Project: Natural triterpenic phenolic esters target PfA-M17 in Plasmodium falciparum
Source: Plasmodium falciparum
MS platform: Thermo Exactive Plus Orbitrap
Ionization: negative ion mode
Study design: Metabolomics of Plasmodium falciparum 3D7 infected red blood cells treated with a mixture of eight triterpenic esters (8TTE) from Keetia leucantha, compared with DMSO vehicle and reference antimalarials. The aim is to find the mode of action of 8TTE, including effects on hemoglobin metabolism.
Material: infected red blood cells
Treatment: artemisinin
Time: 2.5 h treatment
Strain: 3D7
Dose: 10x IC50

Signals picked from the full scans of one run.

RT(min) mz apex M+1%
12.67 161.045 4.2e5 -
12.67 373.060 3.8e5 -
12.69 157.050 5.5e5 -
12.70 247.056 2.0e6 9
12.70 147.029 7.1e5 -
12.70 191.087 4.7e5 -
12.70 229.045 3.7e5 -
12.71 191.087 5.8e5 -
12.71 191.096 4.4e5 -
12.73 152.071 4.9e5 -
12.76 273.094 5.9e5 -
12.76 247.129 4.2e5 -
12.77 197.078 4.0e6 -
12.77 186.113 3.8e5 -
12.78 282.206 6.4e5 -
12.78 191.088 3.8e5 -
12.78 227.175 6.1e5 14
12.78 191.096 4.2e5 -
12.81 133.014 3.2e6 -
12.81 141.055 2.0e6 -
12.82 245.113 5.8e5 -
12.89 134.017 3.5e6 -
12.89 215.016 1.3e6 7
12.89 275.020 8.7e5 9
12.89 243.047 6.9e5 -
12.92 316.211 5.9e5 -
12.92 133.017 5.2e5 -
12.94 259.129 4.3e5 -
12.95 129.019 3.9e6 5
12.95 229.032 5.6e5 -
12.95 169.011 5.4e5 -
12.97 175.060 3.9e5 -
12.99 145.050 1.3e6 7
12.99 115.039 8.9e5 -
12.99 268.191 6.5e5 20
13.00 185.081 5.1e5 -
13.00 341.243 4.8e5 -
13.01 202.107 2.7e6 -
13.01 147.065 9.8e5 8
13.01 302.098 5.5e5 13
13.02 390.132 5.7e5 17
13.02 262.128 1.3e6 -
13.02 280.131 7.4e5 17
13.02 238.084 5.7e5 -
13.03 236.022 6.0e5 -
13.04 219.086 9.1e5 -
13.05 157.050 1.3e6 8
13.05 310.198 9.4e5 -
13.05 404.300 5.9e5 23
13.06 290.160 9.1e5 -
13.06 402.284 4.7e5 -
13.08 256.191 1.6e6 16
13.09 117.055 2.0e6 -
13.10 633.123 1.1e6 21
13.11 362.119 4.3e5 -
13.12 174.040 2.7e6 7
13.13 917.216 7.1e5 83
13.16 306.065 2.0e6 20
13.21 145.086 3.7e6 -
13.21 231.061 3.6e6 10
13.21 528.265 3.4e6 24
13.21 188.055 3.2e6 8
13.21 245.077 2.0e6 11
13.22 554.120 6.2e5 20
13.23 243.061 1.0e6 9
13.24 289.217 5.1e5 -
13.25 159.065 3.7e6 8
13.25 290.213 2.6e6 14
13.25 387.321 6.3e5 25
13.25 404.300 5.9e5 20
13.25 402.284 4.2e5 -
13.25 401.300 4.0e5 20
13.26 360.047 4.5e5 -
13.27 259.129 2.9e6 12
13.28 156.102 1.3e6 -
13.28 332.206 1.0e6 -
13.28 154.087 9.2e5 9
13.28 280.131 8.8e5 -
13.28 161.045 6.7e5 -
13.29 304.175 2.0e6 16
13.29 127.039 8.9e5 -
13.29 112.985 6.5e5 -
13.29 376.041 4.1e5 -
13.34 376.134 1.1e6 15
13.34 166.995 6.6e5 -
13.34 314.232 4.4e5 19
13.35 129.019 3.6e6 5
13.35 143.034 5.7e5 -
13.36 242.211 3.5e6 15
13.36 131.071 1.3e6 -
13.36 232.045 8.4e5 9
13.36 218.066 6.3e5 9
13.36 304.229 5.3e5 -
13.37 187.097 1.2e6 11
13.37 369.274 4.2e5 -
13.38 316.150 3.8e5 -
13.39 245.077 8.4e5 9
13.42 240.159 1.1e6 16
13.43 190.054 1.1e6 9
13.43 401.337 5.9e5 -
